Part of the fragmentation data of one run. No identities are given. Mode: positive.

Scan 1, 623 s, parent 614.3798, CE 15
(122.9254 11) (174.0150 5) (185.0271 5)
(190.9100 7) (216.8364 9) (352.8078 8)
(382.1590 4) (391.0799 5) (447.8100 5)
(571.3542 4) (583.9928 6) (584.3799 29)
(603.0262 7) (614.3825 100)

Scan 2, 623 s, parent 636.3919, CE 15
(158.9648 100) (164.0090 53) (215.0683 39)
(296.9721 74) (345.7912 57) (396.3402 39)
(510.7589 42) (511.8770 93) (536.3169 42)
(572.6665 39) (589.9210 39) (603.4052 40)
(625.6382 60) (636.3940 81)

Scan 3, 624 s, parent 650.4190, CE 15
(106.9493 38) (106.9533 43) (184.8936 42)
(224.9872 36) (226.9495 90) (242.8486 36)
(242.9225 62) (242.9283 100) (310.8386 40)
(314.8382 51) (378.8124 32) (509.2904 66)
(551.3620 34) (584.8827 37)

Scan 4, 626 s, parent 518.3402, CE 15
(178.0207 1) (210.2547 1) (265.1004 2)
(268.9914 2) (297.7282 1) (362.0233 2)
(386.9376 2) (418.2200 1) (438.7780 1)
(478.2071 1) (488.8008 1) (493.0898 1)
(506.0736 1) (518.3411 100)

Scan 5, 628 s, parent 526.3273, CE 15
(113.9493 75) (126.9757 80) (128.9547 58)
(177.0087 64) (220.8543 91) (263.7232 80)
(282.8067 82) (296.9038 67) (304.0444 71)
(311.2078 60) (411.2212 58) (445.7997 100)
(496.3316 89) (526.3314 80)

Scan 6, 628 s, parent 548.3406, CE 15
(185.8879 58) (233.1169 37) (259.2449 39)
(298.3439 47) (343.1325 45) (354.3397 42)
(376.7770 46) (424.7752 53) (449.3837 49)
(466.2486 39) (477.0989 39) (485.4294 46)
(523.9842 100) (540.3175 41)

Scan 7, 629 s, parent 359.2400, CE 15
(105.0345 10) (132.0836 5) (162.0528 4)
(162.1278 13) (178.9683 4) (192.1731 5)
(232.1473 11) (246.1460 4) (252.0567 10)
(265.2823 7) (293.2129 4) (303.3737 5)
(326.9672 5) (359.2419 100)

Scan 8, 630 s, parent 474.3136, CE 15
(107.9854 10) (191.9592 10) (229.1380 13)
(290.9725 11) (328.7552 13) (337.3827 20)
(343.3319 12) (343.8504 11) (347.1220 12)
(350.0565 14) (361.3592 10) (373.3108 16)
(382.1210 10) (474.3165 100)

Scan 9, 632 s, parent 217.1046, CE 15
(104.0490 49) (115.0546 28) (120.0838 50)
(126.0802 38) (136.0512 85) (141.0022 49)
(143.0710 70) (147.0915 40) (160.1124 26)
(163.0988 32) (171.0569 49) (176.0717 100)
(199.1283 81) (202.1211 43)

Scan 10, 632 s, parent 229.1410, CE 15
(132.0746 29) (142.0868 41) (144.0477 46)
(148.0863 60) (148.0914 31) (160.1026 48)
(164.0315 100) (169.0764 59) (171.0808 41)
(172.0973 55) (174.1271 34) (186.1131 38)
(187.1503 54) (229.1401 39)

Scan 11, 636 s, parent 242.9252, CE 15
(124.0850 35) (135.0562 14) (145.0802 100)
(150.1276 18) (159.0900 47) (160.0884 18)
(176.1432 15) (186.0801 18) (186.1046 23)
(187.1239 28) (187.1277 11) (194.0958 29)

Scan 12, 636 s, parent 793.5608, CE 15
(106.9506 43) (151.0289 43) (191.0038 66)
(226.9547 70) (234.8890 47) (318.8371 55)
(320.8637 55) (387.3208 47) (393.1177 58)
(461.9590 55) (524.2379 81) (753.3843 100)
(760.2827 77) (793.5643 88)

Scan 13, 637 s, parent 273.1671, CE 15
(131.0755 51) (141.0718 63) (145.0750 65)
(162.1171 54) (181.0812 66) (187.1258 48)
(202.0805 71) (230.1931 83) (231.1271 86)
(233.2205 46) (245.1375 66) (249.1720 100)
(257.0828 43) (257.1132 83)

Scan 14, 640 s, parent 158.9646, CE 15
(115.0569 55) (133.0862 33) (144.0799 76)
(146.0799 100) (147.0650 61) (156.0834 55)

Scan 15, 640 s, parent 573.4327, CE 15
(135.0054 14) (212.9930 29) (216.8369 14)
(233.0536 17) (233.9119 13) (239.1622 22)
(334.7014 17) (373.2009 22) (379.0691 23)
(446.9391 19) (461.2689 14) (507.2377 13)
(517.1311 19) (573.4356 100)

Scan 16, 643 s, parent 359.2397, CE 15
(114.0916 4) (216.8403 3) (219.0624 3)
(224.0292 4) (269.2990 3) (272.9757 3)
(273.0671 3) (301.1402 4) (313.1925 4)
(319.1435 3) (329.2883 3) (332.1247 3)
(346.2029 6) (359.2406 100)

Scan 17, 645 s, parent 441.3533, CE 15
(141.0698 13) (181.0734 27) (182.8984 20)
(186.9164 19) (231.0791 21) (285.1231 17)
(291.1019 17) (315.0247 20) (328.9637 20)
(356.9382 34) (401.9944 20) (420.4225 40)
(441.3501 84) (441.3592 100)

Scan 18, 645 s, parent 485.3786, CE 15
(200.8645 32) (224.0308 24) (255.2291 23)
(268.9399 23) (299.2205 37) (348.9470 23)
(359.1369 32) (375.1349 22) (412.9528 22)
(417.9589 30) (419.2098 32) (443.1935 38)
(445.3019 32) (485.3780 100)

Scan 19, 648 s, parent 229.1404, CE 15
(110.0833 24) (128.0505 100) (136.0638 66)
(148.0900 37) (161.1219 37) (173.1143 51)
(174.1055 29) (189.1386 26) (190.0967 49)
(193.9770 22) (201.0473 33) (212.0664 29)
(217.0818 29) (229.1415 25)

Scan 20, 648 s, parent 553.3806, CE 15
(229.8709 3) (246.1082 3) (247.9874 4)
(354.9431 5) (385.3221 3) (448.9878 3)
(461.2878 3) (485.2615 3) (486.7858 5)
(486.9450 4) (498.0143 4) (533.9652 3)
(551.8801 3) (553.3793 100)

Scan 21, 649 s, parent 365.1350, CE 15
(151.1230 44) (203.7724 100) (212.0031 39)
(271.1874 53) (271.3383 39) (307.0974 61)
(307.1424 61) (319.1241 42) (365.1309 59)
(365.1376 27)

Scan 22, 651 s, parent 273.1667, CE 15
(108.0959 51) (157.0750 51) (158.0683 53)
(158.0944 29) (160.1137 51) (188.0831 56)
(196.1128 40) (203.1181 51) (215.8516 40)
(230.1891 36) (233.0136 33) (235.8109 47)
(257.0361 78) (273.1644 100)

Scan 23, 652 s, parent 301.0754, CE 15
(148.1128 49) (158.8689 75) (164.9197 58)
(184.0709 61) (200.1434 80) (205.0584 51)
(206.1271 66) (227.1288 39) (234.0924 44)
(243.0591 51) (255.1546 100) (272.2041 46)
(286.1439 63) (287.1635 46)

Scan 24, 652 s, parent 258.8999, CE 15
(109.0756 33) (145.0893 100) (147.0788 79)
(157.1024 54) (158.0739 68) (162.0870 26)
(164.0759 37) (164.1074 37) (173.1179 28)
(184.0853 26) (200.1063 81) (203.1104 51)
(203.1387 61) (214.1582 29)

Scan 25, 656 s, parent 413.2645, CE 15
(185.0498 43) (216.1531 57) (252.8557 55)
(257.0432 47) (312.6594 100) (330.1100 38)
(345.1283 66) (351.2872 40) (372.1770 45)
(385.1554 47) (395.3095 70) (398.1086 57)
(406.0614 36) (413.2640 81)

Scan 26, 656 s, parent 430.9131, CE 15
(159.1184 22) (213.2729 18) (214.0561 18)
(227.0670 29) (244.1691 18) (260.2355 36)
(287.9834 41) (295.0113 20) (311.2912 100)
(311.3008 56) (374.2265 19) (392.2086 26)
(415.1422 28) (423.3571 25)

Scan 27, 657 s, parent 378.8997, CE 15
(175.1064 58) (186.1318 58) (195.0011 69)
(200.8593 85) (216.0490 58) (240.1889 65)
(253.1824 73) (256.2927 58) (266.1660 58)
(271.1224 54) (277.1016 73) (292.1451 85)
(309.1507 81) (338.3368 100)

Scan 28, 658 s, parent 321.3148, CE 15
(100.9842 36) (145.0636 38) (146.1432 48)
(176.0017 40) (222.1658 37) (231.7976 100)
(232.8890 36) (250.2388 48) (263.9037 56)
(286.8249 42) (290.1498 42) (303.2757 36)
(314.0071 38) (318.9325 81)

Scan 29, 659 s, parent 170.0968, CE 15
(128.0611 50) (132.0687 71) (144.0818 37)
(145.0926 40) (152.0621 100) (156.0866 84)
(158.0992 42) (167.0739 84) (168.0788 61)
(170.0959 93)

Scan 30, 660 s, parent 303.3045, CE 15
(109.1010 14) (121.0669 13) (146.0997 19)
(149.1355 15) (190.0882 18) (212.2358 100)
(215.1037 16) (228.1323 17) (247.0556 22)
(248.9899 11) (262.2128 13) (289.0854 13)

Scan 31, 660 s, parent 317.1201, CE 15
(123.1157 25) (160.1111 27) (162.1030 20)
(178.0927 31) (183.1145 58) (201.9774 36)
(214.1181 86) (216.0826 26) (236.1328 30)
(240.1749 27) (244.1703 49) (259.1323 31)
(275.1621 56) (317.1209 100)

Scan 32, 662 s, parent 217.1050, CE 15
(113.1194 75) (120.0817 100) (129.0542 69)
(136.9219 61) (148.1022 55) (160.0856 53)
(177.1029 98) (182.0863 53) (186.1161 49)
(211.7948 92) (212.1703 65) (213.0605 73)
(214.8080 51) (217.1077 55)

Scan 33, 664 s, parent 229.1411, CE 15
(118.0705 21) (132.0828 29) (148.0892 24)
(163.1098 29) (164.0994 27) (167.0710 21)
(171.1038 23) (172.0871 77) (174.1276 100)
(176.1085 21) (181.0912 31) (184.1095 24)
(189.0892 22) (197.0545 25)

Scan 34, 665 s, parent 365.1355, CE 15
(203.9835 38) (230.0739 39) (296.1549 38)
(296.9565 32) (297.1797 20) (318.7856 29)
(323.0014 44) (323.0600 24) (365.1349 100)

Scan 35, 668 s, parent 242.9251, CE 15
(122.0847 65) (124.0831 59) (124.0871 56)
(131.0693 60) (134.0747 60) (147.0778 48)
(148.0859 48) (158.1006 55) (161.1135 60)
(172.1115 90) (196.0922 90) (197.0974 65)
(206.0267 55) (227.0176 100)

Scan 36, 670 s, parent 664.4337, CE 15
(107.0543 13) (183.8398 13) (190.8484 18)
(242.0200 13) (340.8496 14) (377.1057 13)
(379.6827 44) (392.8677 13) (416.8814 19)
(417.1141 14) (428.3919 12) (613.7540 23)
(664.4271 74) (664.4415 100)

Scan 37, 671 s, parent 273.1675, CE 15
(119.0610 9) (151.0565 18) (151.0972 10)
(172.1163 25) (174.1269 9) (180.0810 15)
(196.1124 15) (203.1008 25) (213.1073 13)
(215.1221 13) (231.1465 13) (238.0995 15)
(245.2090 9) (273.1676 100)

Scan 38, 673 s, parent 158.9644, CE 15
(115.0536 100) (122.0841 39) (123.0787 67)
(141.0396 25) (144.0857 48)

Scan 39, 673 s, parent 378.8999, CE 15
(132.9792 43) (163.0368 81) (171.0651 81)
(187.9393 41) (196.0038 41) (226.1433 51)
(279.1628 95) (322.1950 100)

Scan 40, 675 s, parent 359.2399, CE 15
(100.8557 7) (139.9123 8) (186.8664 7)
(202.8304 9) (205.1170 9) (245.0794 16)
(277.1417 6) (305.3635 6) (312.8562 9)
(313.9564 6) (316.7188 7) (317.7933 6)
(342.9292 7) (359.2403 100)

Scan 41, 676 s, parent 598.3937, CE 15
(106.9490 98) (122.9254 80) (124.9259 45)
(214.0015 54) (226.9511 80) (242.9234 44)
(247.0919 50) (291.0722 51) (414.4465 95)
(425.3152 44) (487.9178 41) (493.3122 47)
(556.2274 41) (598.3968 100)

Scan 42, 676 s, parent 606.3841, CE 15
(171.0638 43) (187.1288 49) (200.8596 70)
(207.0303 100) (218.8404 41) (223.9458 53)
(266.9809 70) (268.8489 54) (332.1381 47)
(383.6604 58) (400.9859 61) (417.8841 84)
(440.0304 41) (575.9354 46)

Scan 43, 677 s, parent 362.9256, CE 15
(153.1285 63) (157.0704 31) (170.9443 52)
(171.9504 65) (188.0815 31) (197.0971 31)
(201.1392 52) (213.1137 38) (240.3025 31)
(293.1030 31) (303.2470 27) (321.0896 40)
(327.1661 48) (360.1486 100)

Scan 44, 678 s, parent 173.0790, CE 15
(101.9461 30) (102.9888 32) (103.0217 33)
(103.1169 42) (104.1247 43) (107.0436 32)
(111.0494 42) (118.1054 32) (122.9386 38)
(131.8970 68) (144.0815 87) (147.0376 32)
(147.8285 72) (167.8292 100)

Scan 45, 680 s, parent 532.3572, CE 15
(134.0195 27) (192.9888 54) (199.0713 24)
(200.8645 26) (221.0909 29) (239.0683 48)
(240.0689 26) (279.1611 24) (345.8187 29)
(400.8656 38) (420.7441 32) (474.3502 48)
(515.5431 27) (532.3541 100)

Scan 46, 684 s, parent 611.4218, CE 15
(106.9517 5) (125.0153 4) (200.8614 4)
(214.8399 5) (266.9978 6) (283.2646 9)
(356.0680 6) (401.9892 6) (422.2048 4)
(451.4900 4) (475.2621 4) (528.8165 5)
(593.1469 4) (611.4210 100)

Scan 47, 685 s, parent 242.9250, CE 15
(104.0492 79) (124.0883 66) (133.0717 55)
(144.0765 50) (144.0843 50) (147.0931 29)
(165.1107 43) (185.0620 100) (189.1424 34)
(197.1127 34) (199.0935 34) (213.1016 36)
(214.1119 29) (228.1484 30)

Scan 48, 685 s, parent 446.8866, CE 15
(106.9514 100) (158.9653 74) (174.9416 82)
(175.1614 49) (176.0631 49) (185.9828 59)
(200.9357 69) (217.1049 51) (233.1135 56)
(242.0017 100) (349.1841 59) (381.1913 41)
(403.1915 82) (404.2055 72)

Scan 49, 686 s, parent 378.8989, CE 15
(140.8556 100) (176.1141 93) (239.9231 70)
(243.8292 76) (244.2440 69) (269.1484 98)
(335.2561 76) (336.1904 80) (339.7490 89)
(339.9640 78) (345.6902 87) (347.8015 78)
(372.8291 80) (375.0016 74)

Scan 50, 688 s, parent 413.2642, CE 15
(182.0822 32) (217.1048 43) (218.0993 44)
(228.1022 41) (238.9594 40) (273.7719 52)
(297.2451 36) (310.2151 35) (312.2934 36)
(317.2605 35) (336.7039 70) (385.1486 59)
(400.2959 32) (413.2661 100)

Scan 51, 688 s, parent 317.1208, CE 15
(113.1068 37) (117.0604 41) (184.8898 25)
(191.1277 22) (198.1227 18) (204.0707 27)
(218.1337 24) (219.1002 21) (236.1432 18)
(239.1641 46) (253.1458 24) (259.1400 18)
(260.1638 22) (317.1237 100)

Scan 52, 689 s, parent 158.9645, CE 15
(115.0571 100) (123.1059 72) (143.1435 43)
(144.0826 32) (145.0837 48) (145.0876 27)
(147.0905 43) (154.0630 51)

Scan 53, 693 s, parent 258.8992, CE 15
(122.0991 46) (143.0774 46) (147.9600 97)
(150.0582 72) (162.1304 41) (166.1092 54)
(174.1272 100) (200.1118 44) (202.0981 82)
(202.1241 79) (203.0909 69) (216.1072 41)
(217.1334 62) (228.1770 54)

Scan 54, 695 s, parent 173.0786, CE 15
(109.0779 51) (111.8672 35) (118.0677 100)
(119.0590 48) (121.0631 39) (124.9890 30)
(130.0681 51) (134.0979 35) (148.0181 40)
(149.0149 58) (152.1915 39) (154.9977 36)
(156.0052 52) (161.9114 40)

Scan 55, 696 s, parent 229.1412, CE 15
(117.0678 73) (122.1444 46) (128.0505 63)
(132.0731 46) (132.1593 46) (146.0718 46)
(158.0978 78) (160.1145 59) (163.1012 100)
(186.1017 51) (189.1143 78) (201.0411 54)
(212.2047 46) (216.1200 61)

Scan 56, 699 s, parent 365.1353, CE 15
(183.7863 62) (188.0926 26) (241.1096 41)
(243.0922 35) (249.2057 62) (267.1336 28)
(277.1655 44) (296.2196 39) (301.2123 41)
(307.1458 60) (337.2119 25) (341.2096 26)
(350.1258 28) (365.1341 100)

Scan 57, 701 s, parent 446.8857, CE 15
(106.9499 68) (106.9530 100) (106.9962 47)
(108.9566 39) (214.1442 40) (215.0932 45)
(226.9097 76) (270.0600 52) (280.1845 47)
(305.2497 45) (327.2781 66)

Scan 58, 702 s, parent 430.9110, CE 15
(124.0877 21) (158.9681 54) (189.1663 31)
(250.1307 27) (269.0052 31) (283.9874 47)
(311.2945 42) (311.3013 100) (312.2990 67)
(315.2077 25) (376.8154 28) (378.1224 27)
(389.2409 21) (401.9869 27)

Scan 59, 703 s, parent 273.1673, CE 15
(117.9392 33) (123.1180 24) (134.0398 25)
(163.8116 32) (170.8866 40) (170.9980 45)
(185.1623 31) (190.0988 33) (195.0361 40)
(216.8675 36) (229.0870 25) (237.2059 27)
(238.9912 41) (273.1689 100)

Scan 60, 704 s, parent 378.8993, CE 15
(106.9525 100) (170.0961 29) (195.0011 24)
(214.1297 31) (252.0708 85) (267.1551 52)
(282.7866 35) (294.2210 50) (332.0849 39)
(357.7379 50) (373.6931 29)

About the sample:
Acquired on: Waters SYNAPT G2-S
